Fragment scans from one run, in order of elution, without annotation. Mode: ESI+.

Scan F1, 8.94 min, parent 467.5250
117.890/75
135.006/61
147.874/53
165.130/59
184.883/51
226.955/73
237.185/93
254.939/54
265.969/83
293.183/61
313.135/63
315.114/97
328.932/81
329.238/75
333.945/63
334.695/100
337.822/85
358.805/73
367.244/83
369.826/71
375.349/71
381.274/58
384.069/63
427.301/81
446.788/64
465.218/73
465.323/80
465.361/53

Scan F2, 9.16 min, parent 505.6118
117.091/53
132.884/45
175.133/38
197.226/98
216.930/29
220.993/52
223.767/27
247.017/33
255.262/39
256.296/32
259.050/41
270.981/43
299.997/44
300.984/25
312.782/39
313.306/100
348.859/32
364.795/31
370.276/38
372.969/37
392.868/34
419.284/46
421.218/28
423.164/37
433.102/39
437.232/26
467.801/33
502.378/31
503.310/47
503.493/34

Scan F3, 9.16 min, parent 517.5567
135.002/49
135.079/42
141.015/41
156.944/43
226.954/31
233.111/84
242.924/30
244.975/28
270.969/38
283.257/28
287.958/28
314.964/22
314.989/32
315.027/29
320.850/40
380.321/25
380.962/36
381.284/33
382.299/36
385.879/34
389.845/32
417.343/29
449.200/26
457.317/37
464.330/55
501.392/37
502.502/49
514.302/37
514.803/46
515.288/46
515.347/100
515.399/29

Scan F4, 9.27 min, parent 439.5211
134.998/21
181.088/21
202.978/16
218.095/24
232.890/21
261.844/29
269.213/26
303.017/15
303.911/19
305.822/12
312.986/17
369.686/21
371.153/21
372.161/20
373.237/20
375.003/11
381.306/12
407.213/28
437.224/100
437.305/12
437.701/24

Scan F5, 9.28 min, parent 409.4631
135.000/52
241.043/18
270.968/100
271.979/56
272.048/33
283.807/19
283.941/32
302.224/36
322.006/52
343.833/15
343.899/43
345.081/36
347.228/11
378.332/34
394.351/32
407.191/57
407.333/40

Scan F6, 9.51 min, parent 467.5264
135.003/58
183.826/58
185.045/45
232.243/49
242.977/60
257.036/52
265.967/85
270.976/42
297.933/49
329.198/83
329.237/65
330.057/31
370.334/46
397.064/51
398.186/15
399.056/43
399.864/68
405.770/100
408.118/57
427.222/29
439.866/42
460.364/37
465.721/46
467.522/43

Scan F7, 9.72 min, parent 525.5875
255.981/98
256.959/62
281.151/80
287.141/73
298.342/75
310.303/69
322.895/67
323.922/76
324.062/40
325.992/95
359.033/71
385.754/51
388.851/62
402.178/73
439.953/100
456.840/58
457.316/47
483.208/89
490.306/82
493.263/64
518.506/91
522.151/64
522.506/58
522.587/60
523.603/71
523.647/80

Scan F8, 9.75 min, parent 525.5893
78.979/57
141.069/45
221.147/33
226.955/66
260.936/39
309.928/17
320.868/57
321.867/29
375.965/40
383.242/16
388.856/54
389.845/54
435.338/52
445.023/45
455.184/55
489.338/45
492.840/61
494.263/54
494.409/15
514.307/46
518.711/22
522.389/37
522.600/100
523.431/41
523.599/22

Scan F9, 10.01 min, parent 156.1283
95.056/34
110.069/100
111.075/36
115.959/27
147.047/22

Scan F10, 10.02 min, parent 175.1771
114.056/74
135.091/35
145.092/70
159.070/67
173.076/100
173.103/58

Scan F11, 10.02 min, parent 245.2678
79.095/40
114.089/100
114.969/52
175.956/44

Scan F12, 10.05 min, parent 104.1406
79.039/100

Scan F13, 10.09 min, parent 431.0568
158.961/19
226.950/100
228.074/5
228.946/14
252.874/16
255.975/18
278.160/10
282.993/3
294.946/15
314.993/15
324.356/11
362.185/17
362.689/8
366.100/14
385.141/11
397.254/9
413.046/11
428.345/16
429.331/11

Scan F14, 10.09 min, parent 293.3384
82.940/15
158.962/14
160.132/100
161.140/21
162.144/20
226.947/19
275.178/25

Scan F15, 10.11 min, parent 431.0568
124.975/25
158.961/84
182.834/13
214.000/18
226.950/100
227.015/31
227.179/11
228.281/6
357.170/16
380.019/9
389.299/25
404.729/26
429.157/9
429.325/14
429.384/23

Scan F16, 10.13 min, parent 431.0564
119.999/9
129.985/11
140.138/9
158.967/12
159.055/8
226.948/100
226.978/10
227.957/10
351.836/3
361.107/9
365.107/7
389.280/6
397.735/6
428.392/9
429.240/13
429.277/10

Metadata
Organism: Homo sapiens
MS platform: maXis
Clinical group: healthy
Method: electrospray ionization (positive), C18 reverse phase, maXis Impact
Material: skin swab
Extract: ethanol-water (1:1)
Title: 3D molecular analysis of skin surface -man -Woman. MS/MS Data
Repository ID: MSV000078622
